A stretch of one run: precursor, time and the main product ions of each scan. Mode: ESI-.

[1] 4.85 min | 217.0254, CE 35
MZ | Relative
:-: | :-:
190.014 | 999
217.025 | 240

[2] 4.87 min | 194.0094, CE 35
MZ | Relative
:-: | :-:
65.997 | 999
102.008 | 424
194.009 | 664

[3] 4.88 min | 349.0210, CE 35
MZ | Relative
:-: | :-:
157.014 | 61
165.019 | 999
190.014 | 88
206.010 | 49
266.021 | 109
293.032 | 138
294.015 | 232
321.026 | 114
349.020 | 291

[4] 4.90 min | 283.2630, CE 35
MZ | Relative
:-: | :-:
151.025 | 24
166.053 | 7
190.014 | 8
229.025 | 6
239.201 | 7
256.037 | 33
283.263 | 999

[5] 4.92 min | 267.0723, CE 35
MZ | Relative
:-: | :-:
135.030 | 999
267.072 | 243

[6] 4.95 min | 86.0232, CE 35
MZ | Relative
:-: | :-:
59.012 | 20
71.964 | 8
86.023 | 999

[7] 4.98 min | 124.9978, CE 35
MZ | Relative
:-: | :-:
81.008 | 14
91.080 | 6
119.880 | 6
124.998 | 999

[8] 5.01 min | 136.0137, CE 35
MZ | Relative
:-: | :-:
65.013 | 887
65.997 | 999
93.008 | 63
109.003 | 132
109.940 | 267
136.014 | 520

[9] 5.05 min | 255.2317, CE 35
MZ | Relative
:-: | :-:
78.957 | 8
87.007 | 11
134.045 | 7
255.232 | 999

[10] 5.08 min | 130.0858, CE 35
MZ | Relative
:-: | :-:
59.012 | 7
87.044 | 9
88.039 | 9
112.039 | 5
130.086 | 999

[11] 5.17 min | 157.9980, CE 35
MZ | Relative
:-: | :-:
73.028 | 44
96.044 | 120
97.064 | 48
102.008 | 999
130.003 | 271
157.998 | 452

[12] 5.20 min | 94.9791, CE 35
MZ | Relative
:-: | :-:
76.969 | 999
94.979 | 696

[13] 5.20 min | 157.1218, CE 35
MZ | Relative
:-: | :-:
69.033 | 55
83.012 | 86
96.044 | 157
102.008 | 999
113.059 | 172
130.003 | 260
157.122 | 932

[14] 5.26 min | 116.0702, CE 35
MZ | Relative
:-: | :-:
73.028 | 14
116.070 | 999

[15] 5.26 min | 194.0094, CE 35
MZ | Relative
:-: | :-:
65.997 | 999
102.008 | 448
194.009 | 707

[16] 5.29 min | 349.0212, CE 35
MZ | Relative
:-: | :-:
157.014 | 64
165.019 | 999
190.014 | 78
206.010 | 47
266.021 | 111
293.032 | 132
294.016 | 221
321.026 | 105
349.020 | 263

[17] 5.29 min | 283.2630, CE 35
MZ | Relative
:-: | :-:
190.014 | 10
229.026 | 6
256.037 | 34
283.263 | 999

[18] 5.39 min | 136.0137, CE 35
MZ | Relative
:-: | :-:
65.013 | 825
65.997 | 999
93.008 | 59
109.003 | 159
109.940 | 213
136.014 | 558

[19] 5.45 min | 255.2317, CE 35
MZ | Relative
:-: | :-:
78.957 | 6
87.007 | 10
211.133 | 5
255.232 | 999

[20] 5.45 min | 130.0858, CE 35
MZ | Relative
:-: | :-:
65.997 | 10
68.021 | 6
73.028 | 6
85.064 | 6
87.043 | 12
88.039 | 8
130.086 | 999

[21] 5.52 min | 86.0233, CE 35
MZ | Relative
:-: | :-:
59.012 | 14
86.023 | 999

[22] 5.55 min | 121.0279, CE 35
MZ | Relative
:-: | :-:
65.997 | 580
71.032 | 31
93.033 | 54
94.028 | 69
121.028 | 999

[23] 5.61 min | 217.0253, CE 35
MZ | Relative
:-: | :-:
155.106 | 124
171.101 | 67
190.014 | 999
217.026 | 247

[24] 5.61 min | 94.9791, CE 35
MZ | Relative
:-: | :-:
76.969 | 999
94.979 | 647

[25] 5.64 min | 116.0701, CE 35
MZ | Relative
:-: | :-:
73.028 | 13
116.070 | 999

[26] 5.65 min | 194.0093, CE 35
MZ | Relative
:-: | :-:
65.997 | 999
102.008 | 442
194.009 | 682

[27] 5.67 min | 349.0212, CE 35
MZ | Relative
:-: | :-:
157.014 | 58
165.019 | 999
190.014 | 79
206.009 | 43
266.021 | 100
293.032 | 131
294.016 | 225
321.027 | 105
349.020 | 291

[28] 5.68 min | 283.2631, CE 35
MZ | Relative
:-: | :-:
150.041 | 44
151.045 | 27
190.015 | 7
229.026 | 7
256.037 | 34
283.263 | 999

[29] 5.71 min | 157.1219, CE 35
MZ | Relative
:-: | :-:
83.012 | 82
102.008 | 968
113.059 | 177
113.095 | 42
130.003 | 257
157.122 | 999

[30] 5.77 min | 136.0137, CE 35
MZ | Relative
:-: | :-:
65.013 | 887
65.997 | 999
93.008 | 68
109.003 | 146
109.940 | 273
136.014 | 508

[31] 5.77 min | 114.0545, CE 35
MZ | Relative
:-: | :-:
66.033 | 18
71.049 | 16
86.023 | 8
114.054 | 999

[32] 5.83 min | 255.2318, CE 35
MZ | Relative
:-: | :-:
87.007 | 10
255.232 | 999

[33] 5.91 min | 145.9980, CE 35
MZ | Relative
:-: | :-:
59.012 | 147
65.997 | 999
102.008 | 94
145.998 | 457

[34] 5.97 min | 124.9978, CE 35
MZ | Relative
:-: | :-:
52.001 | 6
54.013 | 5
58.986 | 6
64.997 | 6
81.008 | 14
88.117 | 6
124.998 | 999

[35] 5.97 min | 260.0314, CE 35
MZ | Relative
:-: | :-:
190.014 | 999
217.026 | 379

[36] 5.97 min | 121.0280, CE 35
MZ | Relative
:-: | :-:
65.997 | 548
93.033 | 68
94.028 | 44
121.028 | 999

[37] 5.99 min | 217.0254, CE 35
MZ | Relative
:-: | :-:
111.080 | 75
155.106 | 81
190.014 | 999
217.026 | 243

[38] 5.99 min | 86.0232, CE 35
MZ | Relative
:-: | :-:
59.012 | 12
75.026 | 8
86.023 | 999

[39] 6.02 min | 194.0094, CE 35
MZ | Relative
:-: | :-:
65.997 | 999
102.008 | 481
194.009 | 713

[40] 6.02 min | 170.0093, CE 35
MZ | Relative
:-: | :-:
65.997 | 244
83.049 | 999
89.013 | 78
90.008 | 55
96.958 | 48
100.987 | 65
102.008 | 57
111.080 | 123
116.024 | 60
118.003 | 244
126.000 | 41
126.099 | 46
127.039 | 181
127.050 | 58
127.075 | 325
127.111 | 57
142.122 | 59
142.964 | 199
144.019 | 473
153.091 | 151
170.010 | 269

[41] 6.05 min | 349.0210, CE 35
MZ | Relative
:-: | :-:
157.014 | 64
165.019 | 999
190.014 | 82
206.010 | 44
266.021 | 106
293.032 | 143
294.015 | 235
321.026 | 111
349.019 | 272

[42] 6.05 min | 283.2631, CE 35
MZ | Relative
:-: | :-:
150.040 | 9
151.025 | 53
190.014 | 7
229.026 | 6
239.201 | 6
256.037 | 32
283.263 | 999

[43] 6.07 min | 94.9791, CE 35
MZ | Relative
:-: | :-:
76.969 | 999
94.979 | 623

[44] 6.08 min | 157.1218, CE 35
MZ | Relative
:-: | :-:
83.012 | 72
102.008 | 888
113.059 | 184
130.003 | 234
157.122 | 999

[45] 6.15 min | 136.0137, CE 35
MZ | Relative
:-: | :-:
65.013 | 876
65.997 | 999
93.008 | 55
109.003 | 132
109.940 | 248
136.014 | 541

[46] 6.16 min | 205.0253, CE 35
MZ | Relative
:-: | :-:
89.997 | 159
90.008 | 101
102.008 | 500
113.023 | 37
117.008 | 116
131.045 | 53
133.998 | 804
143.070 | 56
149.993 | 584
160.998 | 36
161.993 | 74
177.990 | 148
178.014 | 740
205.025 | 999

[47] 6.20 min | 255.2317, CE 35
MZ | Relative
:-: | :-:
87.007 | 8
255.232 | 999

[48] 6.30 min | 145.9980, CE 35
MZ | Relative
:-: | :-:
59.012 | 41
65.997 | 999
102.008 | 93
145.998 | 443

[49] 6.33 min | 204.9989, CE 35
MZ | Relative
:-: | :-:
89.997 | 105
90.008 | 111
102.008 | 338
117.008 | 83
129.054 | 67
133.998 | 999
143.070 | 87
149.993 | 754
161.993 | 87
177.989 | 190
178.014 | 496

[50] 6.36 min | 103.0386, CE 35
MZ | Relative
:-: | :-:
59.012 | 999
73.028 | 217
103.039 | 507

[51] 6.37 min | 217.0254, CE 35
MZ | Relative
:-: | :-:
190.014 | 999
217.025 | 237

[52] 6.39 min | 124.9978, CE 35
MZ | Relative
:-: | :-:
81.008 | 12
124.998 | 999

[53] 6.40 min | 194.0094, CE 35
MZ | Relative
:-: | :-:
65.997 | 999
102.008 | 460
194.009 | 729

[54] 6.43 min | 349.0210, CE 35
MZ | Relative
:-: | :-:
157.014 | 59
165.019 | 999
190.014 | 85
206.010 | 46
266.021 | 100
293.032 | 139
294.015 | 225
321.026 | 114
349.020 | 277

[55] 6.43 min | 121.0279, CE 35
MZ | Relative
:-: | :-:
65.997 | 530
71.032 | 24
80.036 | 27
93.033 | 43
94.028 | 60
94.991 | 25
107.047 | 35
121.028 | 999

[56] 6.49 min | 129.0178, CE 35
MZ | Relative
:-: | :-:
85.028 | 999
129.018 | 114

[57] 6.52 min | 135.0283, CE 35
MZ | Relative
:-: | :-:
59.012 | 62
65.013 | 277
65.997 | 273
72.992 | 55
75.007 | 999
89.023 | 126
109.003 | 44
109.940 | 102
117.018 | 41
135.028 | 755

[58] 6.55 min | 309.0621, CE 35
MZ | Relative
:-: | :-:
61.009 | 40
75.007 | 49
85.009 | 21
85.028 | 36
87.007 | 11
99.007 | 153
101.004 | 48
129.018 | 10
135.028 | 241
143.014 | 25
145.030 | 14
147.029 | 15
161.025 | 185
165.040 | 15
173.025 | 91
191.035 | 224
201.020 | 14
219.030 | 16
249.041 | 13
282.017 | 23
309.062 | 999

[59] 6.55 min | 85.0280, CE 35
MZ | Relative
:-: | :-:
57.033 | 10
57.992 | 19
59.013 | 15
68.888 | 9
71.024 | 9
74.030 | 10
85.028 | 999

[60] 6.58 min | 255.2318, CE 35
MZ | Relative
:-: | :-:
78.957 | 7
134.045 | 5
211.133 | 5
255.232 | 999

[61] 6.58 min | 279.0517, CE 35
MZ | Relative
:-: | :-:
61.009 | 73
99.007 | 467
101.004 | 82
135.028 | 25
143.014 | 25
161.025 | 484
201.020 | 24
219.031 | 33
279.052 | 999

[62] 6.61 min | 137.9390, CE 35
MZ | Relative
:-: | :-:
65.013 | 47
65.997 | 116
67.000 | 74
76.011 | 190
108.020 | 41
111.936 | 999
137.939 | 822

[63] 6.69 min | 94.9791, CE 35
MZ | Relative
:-: | :-:
76.969 | 999
94.979 | 603
